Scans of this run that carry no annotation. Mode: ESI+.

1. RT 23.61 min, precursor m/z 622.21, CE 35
604.33 3
374.02 100
177.13 14

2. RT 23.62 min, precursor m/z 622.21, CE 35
604.09 4
446.30 5
374.06 100
177.15 17

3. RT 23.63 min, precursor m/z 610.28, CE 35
592.20 3
578.31 9
577.24 19
449.14 22
448.15 100
436.07 12
434.21 3
398.32 23
397.18 89
368.12 11
366.18 4
365.20 14
236.18 8
195.20 17

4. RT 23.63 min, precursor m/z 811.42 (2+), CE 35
1222.43 7
1221.47 10
1166.52 3
1165.52 16
1164.46 18
1066.43 6
1065.32 7
994.42 5
793.90 5
793.17 8
788.48 11
787.76 6
737.46 16
736.58 100
727.63 7
723.59 4
722.65 19
680.93 14
680.05 59
666.92 4
666.08 22
308.15 3

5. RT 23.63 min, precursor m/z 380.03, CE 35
311.97 100
311.19 41
310.12 12

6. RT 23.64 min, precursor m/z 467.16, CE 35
458.11 42
457.22 22
450.35 46
449.32 100
429.15 20
422.96 16
412.48 16
387.49 17
381.06 13
378.73 27
374.60 14
371.52 18
369.21 16
350.17 15
345.93 21
305.22 84
304.26 24
302.30 68
285.16 17
259.92 15
203.09 36
137.55 15

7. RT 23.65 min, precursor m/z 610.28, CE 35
592.27 4
578.31 8
577.20 23
449.19 26
448.19 100
436.08 13
398.23 26
397.23 98
368.18 11
366.25 5
365.23 15
236.09 10
224.09 3
195.11 17
174.20 3

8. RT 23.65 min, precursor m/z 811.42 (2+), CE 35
1222.50 12
1221.45 14
1166.50 5
1165.43 21
1164.44 30
1066.40 9
1065.38 17
995.46 5
994.34 7
793.97 9
793.15 8
788.45 15
787.83 12
736.96 78
736.35 87
728.08 8
723.20 17
722.28 13
680.90 16
679.99 100
666.92 5
666.08 33

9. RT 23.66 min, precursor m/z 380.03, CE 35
311.97 100
310.99 28
310.01 8

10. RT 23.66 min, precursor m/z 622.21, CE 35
604.04 4
548.60 4
446.31 3
374.03 100
177.23 13

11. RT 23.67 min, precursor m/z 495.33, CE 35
479.63 4
478.11 4
477.25 16
459.26 74
458.64 5
451.23 16
441.24 14
423.38 5
371.22 100
333.14 6
303.28 9

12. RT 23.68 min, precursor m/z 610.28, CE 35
592.21 3
578.27 9
577.21 24
449.21 24
448.18 100
436.08 14
434.16 3
398.26 23
397.19 95
368.19 11
366.16 5
365.20 13
336.23 4
236.17 9
224.15 4
195.12 19
174.21 4

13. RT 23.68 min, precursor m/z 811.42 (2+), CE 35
1222.45 9
1221.54 10
1166.43 5
1165.45 16
1164.46 18
1066.40 7
1065.38 8
994.35 4
793.94 6
793.15 10
789.04 5
788.10 15
737.41 24
736.56 100
728.29 4
727.64 5
722.99 16
722.27 9
681.01 11
680.09 77
666.49 17
665.81 11

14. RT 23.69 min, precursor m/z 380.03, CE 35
311.95 100
311.06 26
310.09 7

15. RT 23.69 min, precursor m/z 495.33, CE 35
478.05 10
477.14 23
472.80 5
463.08 5
459.32 79
458.68 13
451.30 31
449.21 5
441.21 28
433.19 4
431.14 5
386.06 3
373.30 4
371.27 100
333.00 31
330.30 5
325.50 7
303.33 5

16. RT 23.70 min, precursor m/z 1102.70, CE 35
1084.58 36
1074.53 6
1044.59 11
1043.99 14
971.53 5
893.44 8
892.37 12
860.31 5
746.58 5
745.79 6
666.30 100
665.22 65
648.18 26
647.17 19
608.29 12
607.32 9
504.21 5
487.21 6
486.25 18
485.35 14
340.25 6
339.10 6

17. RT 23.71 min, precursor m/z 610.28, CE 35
578.22 8
577.23 22
449.23 20
448.16 100
436.06 13
434.19 3
398.24 22
397.19 99
368.15 11
366.21 5
365.23 14
236.21 10
224.20 3
195.11 19
174.15 3

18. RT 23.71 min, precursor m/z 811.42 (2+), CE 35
1222.44 15
1221.41 18
1166.48 6
1165.47 22
1164.45 29
1066.50 10
1065.43 15
994.32 6
794.06 5
793.12 9
788.51 20
787.73 12
737.03 100
736.28 89
728.06 10
727.42 7
722.64 29
681.35 5
680.45 61
679.84 62
666.09 41
308.18 7

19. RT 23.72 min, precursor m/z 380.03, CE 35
311.96 100
311.14 21
310.05 6

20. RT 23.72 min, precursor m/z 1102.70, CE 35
1084.59 45
1074.56 5
1044.40 36
893.28 19
859.93 6
835.18 6
746.39 8
666.24 100
665.23 76
648.32 29
647.35 24
633.20 5
608.23 16
607.19 9
598.43 5
505.30 7
504.24 6
487.27 8
486.17 24
485.25 18
391.23 5
339.15 9

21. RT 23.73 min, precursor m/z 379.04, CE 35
310.96 100
310.01 64

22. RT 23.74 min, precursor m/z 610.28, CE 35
578.27 8
577.24 23
449.23 24
448.14 100
436.13 13
398.32 23
397.23 99
368.11 12
366.18 6
365.16 13
336.11 4
236.21 8
224.11 3
195.10 18
174.14 4

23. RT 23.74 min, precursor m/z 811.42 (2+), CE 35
1222.48 10
1221.43 10
1166.53 6
1165.42 18
1164.46 16
1066.45 8
1065.36 9
995.38 4
994.32 5
794.01 6
793.06 7
788.51 15
787.71 9
737.40 24
736.57 100
727.65 6
723.04 15
722.34 7
680.93 14
680.08 85
666.98 7
666.03 25

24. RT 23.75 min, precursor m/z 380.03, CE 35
311.99 100
311.23 39
310.16 11

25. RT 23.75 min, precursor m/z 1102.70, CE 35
1084.51 49
1074.40 5
1044.42 23
989.49 6
971.49 7
893.32 7
892.39 14
746.44 5
666.30 100
665.24 87
648.26 26
647.22 21
633.31 7
608.28 9
607.23 9
514.24 5
505.25 5
487.30 5
486.23 24
485.21 21
340.28 6
339.08 10

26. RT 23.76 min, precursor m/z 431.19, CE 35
417.88 31
413.13 100
395.23 23
387.26 27
386.05 24
385.30 45
378.16 22
369.27 14
359.05 21
341.68 16
323.30 38
298.31 13
296.40 23
294.07 15
291.00 37
285.26 15
280.35 28
251.12 14
247.14 30
245.31 15
229.26 20
199.18 16

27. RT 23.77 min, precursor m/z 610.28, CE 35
592.21 4
578.26 10
577.22 24
449.15 28
448.15 100
436.14 13
434.15 4
398.24 28
397.24 97
368.17 13
366.29 5
365.23 15
236.23 9
195.18 17

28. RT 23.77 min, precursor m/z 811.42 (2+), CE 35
1223.51 4
1222.49 11
1221.51 12
1166.57 4
1165.48 18
1164.39 19
1066.40 9
1065.41 9
994.40 6
793.12 8
788.44 14
787.77 6
737.42 20
736.63 100
728.13 6
723.48 7
722.63 20
680.92 13
680.06 71
667.02 6
666.11 23
308.22 4

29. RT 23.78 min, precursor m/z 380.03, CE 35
311.96 100
311.11 31
309.99 6

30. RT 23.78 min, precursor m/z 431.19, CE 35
413.07 100
387.20 22
386.20 10
383.80 15
377.18 23
341.16 12
333.32 26
332.30 38
314.44 14
310.43 8
296.40 12
279.07 14
266.48 14
259.28 31
244.62 19
232.90 9
230.24 8
229.33 9
227.20 10
181.25 9
171.25 15
164.93 11

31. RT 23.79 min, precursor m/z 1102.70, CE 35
1084.56 37
1083.79 10
1074.23 4
1044.34 23
1043.73 4
989.42 6
971.01 8
893.34 8
892.39 11
746.29 4
666.27 100
665.15 71
648.39 22
647.32 29
633.33 4
608.35 8
607.34 7
515.24 4
486.25 20
485.28 20
392.31 4
339.13 6

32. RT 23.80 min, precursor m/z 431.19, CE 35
416.15 13
413.18 100
412.54 28
398.94 17
395.19 20
387.10 18
385.14 28
377.10 12
341.18 48
332.36 45
331.37 32
327.23 15
315.18 38
310.38 16
309.20 14
305.60 30
297.23 17
285.20 20
280.16 20
279.40 16
269.14 22
228.31 23

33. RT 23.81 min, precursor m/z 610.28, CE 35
578.31 8
577.23 22
449.30 19
448.20 98
436.22 13
434.14 4
398.22 21
397.20 100
368.18 11
366.18 4
365.21 12
236.12 10
195.15 17
174.13 4

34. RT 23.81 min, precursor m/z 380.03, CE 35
311.96 100
311.01 23
310.00 6

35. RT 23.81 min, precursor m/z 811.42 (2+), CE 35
1223.49 4
1222.50 8
1221.53 10
1166.51 5
1165.50 13
1164.45 15
1066.36 7
1065.34 8
994.35 3
793.95 5
793.13 6
788.06 15
737.47 20
736.58 100
728.44 4
727.58 4
723.05 13
722.32 10
680.98 18
680.07 57
666.98 4
666.13 21

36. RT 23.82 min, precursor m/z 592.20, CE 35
344.12 100
177.13 26

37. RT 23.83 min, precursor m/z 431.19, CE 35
414.90 10
413.11 100
404.38 10
395.18 39
387.36 21
377.22 23
370.25 7
359.07 16
340.91 23
333.33 23
332.35 9
315.01 8
314.34 11
308.82 17
300.09 7
293.55 12
278.99 13
268.18 9
251.08 7
218.30 8
198.97 7
197.02 11

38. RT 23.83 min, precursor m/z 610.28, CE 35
592.24 3
591.20 3
578.23 9
577.20 26
449.20 26
448.21 100
437.19 3
436.04 16
398.23 25
397.24 99
368.13 11
366.28 6
365.23 14
236.14 9
195.15 19
174.20 3

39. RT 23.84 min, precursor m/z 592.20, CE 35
416.22 3
344.12 100
177.08 22

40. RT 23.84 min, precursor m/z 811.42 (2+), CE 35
1222.48 8
1221.43 11
1166.47 5
1165.50 15
1164.46 20
1066.44 7
1065.37 11
994.39 6
793.96 4
793.17 8
788.89 4
788.03 12
737.43 14
736.59 100
728.03 6
723.43 5
722.65 17
680.92 15
680.04 77
666.94 4
666.06 23
308.20 3

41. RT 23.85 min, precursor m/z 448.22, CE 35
432.80 8
431.26 11
430.35 81
428.04 9
420.27 7
415.82 27
412.23 15
394.07 13
388.15 15
373.59 12
268.99 43
250.93 100
240.36 13
236.42 23
233.17 37
224.97 15
205.08 18
195.11 79
190.98 9
174.06 25
163.02 7
143.22 11

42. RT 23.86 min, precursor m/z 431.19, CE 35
416.33 5
414.02 24
412.98 100
404.26 12
395.12 29
394.24 15
387.09 8
377.29 4
376.57 15
374.25 6
352.91 4
341.16 13
333.43 21
332.33 13
317.31 10
314.35 15
279.34 9
274.82 5
266.25 5
235.15 11
233.40 16
182.69 4

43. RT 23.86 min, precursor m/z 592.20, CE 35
344.10 100
177.17 21

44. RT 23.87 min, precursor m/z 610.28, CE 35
592.26 3
578.20 9
577.22 24
449.17 26
448.16 100
436.06 15
398.21 24
397.22 97
369.19 3
368.16 12
366.21 4
365.24 15
236.15 9
195.11 18

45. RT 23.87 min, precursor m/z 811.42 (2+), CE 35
1222.52 15
1221.50 16
1166.46 5
1165.44 20
1164.47 30
1066.40 8
1065.28 13
995.40 5
994.33 6
793.91 4
793.13 8
788.84 6
788.03 26
736.99 100
736.19 74
727.57 7
722.64 30
681.44 4
680.44 54
679.82 62
666.95 7
666.02 37

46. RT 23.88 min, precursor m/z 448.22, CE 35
433.02 16
431.71 27
430.29 64
429.11 16
416.22 16
412.89 16
411.75 13
327.95 19
326.41 14
325.63 20
319.07 10
271.22 24
269.00 66
251.03 100
249.59 7
236.25 54
233.07 45
232.45 21
229.36 10
205.30 14
195.01 91
168.27 10

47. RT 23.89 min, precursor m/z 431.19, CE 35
414.77 35
413.23 100
412.12 40
404.53 16
395.25 16
386.84 20
373.48 38
359.07 35
340.81 13
333.26 20
332.49 19
316.76 10
314.15 21
296.18 30
287.32 11
273.19 10
266.24 11
251.20 11
244.48 30
241.18 9
216.56 9
175.17 27

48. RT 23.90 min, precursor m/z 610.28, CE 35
592.16 4
578.25 8
577.24 26
449.20 27
448.16 100
437.13 3
436.15 14
434.32 4
398.26 25
397.24 96
369.16 4
368.17 12
366.26 5
365.23 14
236.20 9
195.17 17

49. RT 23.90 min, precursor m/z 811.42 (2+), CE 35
1222.53 11
1221.48 10
1166.46 5
1165.43 18
1164.43 20
1066.46 5
1065.43 8
995.39 4
994.38 3
793.82 4
793.08 6
788.54 10
787.84 6
737.48 19
736.61 100
727.66 6
722.97 16
722.30 6
680.94 16
680.06 70
666.95 5
666.15 23

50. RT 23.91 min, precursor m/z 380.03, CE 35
311.97 100
311.01 22
310.00 6

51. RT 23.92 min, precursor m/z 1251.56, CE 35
1205.30 100
1181.97 67
1007.34 19
571.29 44
400.43 8

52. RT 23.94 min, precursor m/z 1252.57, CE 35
393.51 100

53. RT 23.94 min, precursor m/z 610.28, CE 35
578.26 10
577.26 24
449.20 22
448.16 100
436.09 14
434.17 3
398.33 23
397.22 94
368.18 11
366.26 5
365.24 15
236.15 9
195.17 17
174.13 4

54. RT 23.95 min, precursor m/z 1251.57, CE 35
890.39 70
774.05 100
594.23 53

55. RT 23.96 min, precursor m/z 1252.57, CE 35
1220.49 37
1020.18 100
499.06 21

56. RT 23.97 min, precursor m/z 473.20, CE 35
454.89 92
437.17 100
427.26 19
419.27 40
411.31 54
409.39 29
408.57 10
393.29 14
391.18 39
325.51 10
315.17 12
259.38 9
225.20 93
219.38 12
207.14 67
201.24 13
193.16 9
189.26 7
187.25 16
173.15 10
165.14 7
149.14 9

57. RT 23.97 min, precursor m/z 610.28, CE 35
578.33 10
577.23 23
449.18 24
448.16 100
436.05 14
434.25 3
398.29 27
397.21 97
368.13 11
366.26 4
365.23 13
236.23 10
224.20 3
195.11 15
174.23 3

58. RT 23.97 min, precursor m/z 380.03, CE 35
311.98 100
311.19 43
310.04 10

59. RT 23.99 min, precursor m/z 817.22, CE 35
799.36 15
798.25 19
772.54 12
771.27 12
763.35 12
744.79 7
744.15 14
742.97 29
739.29 6
734.89 11
729.17 9
713.74 10
686.84 30
685.86 10
673.39 8
671.82 17
641.40 10
433.35 6
392.23 8
347.18 100
309.11 39
291.34 12

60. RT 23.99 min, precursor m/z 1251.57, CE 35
1198.28 43
969.34 100
967.41 68
944.22 14

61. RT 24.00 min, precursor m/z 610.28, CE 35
592.21 3
578.24 9
577.17 25
449.28 24
448.21 100
436.08 14
398.23 26
397.23 98
368.17 11
366.26 5
365.27 16
236.14 11
224.18 3
195.10 18
192.22 3

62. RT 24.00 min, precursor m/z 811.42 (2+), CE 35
1222.51 8
1221.50 11
1166.44 5
1165.41 14
1164.44 20
1066.44 6
1065.34 9
994.32 4
793.84 3
793.12 8
788.54 11
787.79 6
737.53 14
736.54 100
727.74 6
723.37 3
722.59 17
680.93 13
680.00 60
666.97 4
666.05 21
308.27 3

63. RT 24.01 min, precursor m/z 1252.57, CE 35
1219.40 100
1080.17 27
1067.16 10
878.16 8

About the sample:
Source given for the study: Spinacia oleracea
Mass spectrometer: LTQ-FT (Thermo Fisher Scientific)
Sample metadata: organism: Spinacia oleracea; tissue: leaf; treatment: normal film; cultivar: Wasesaradaakari
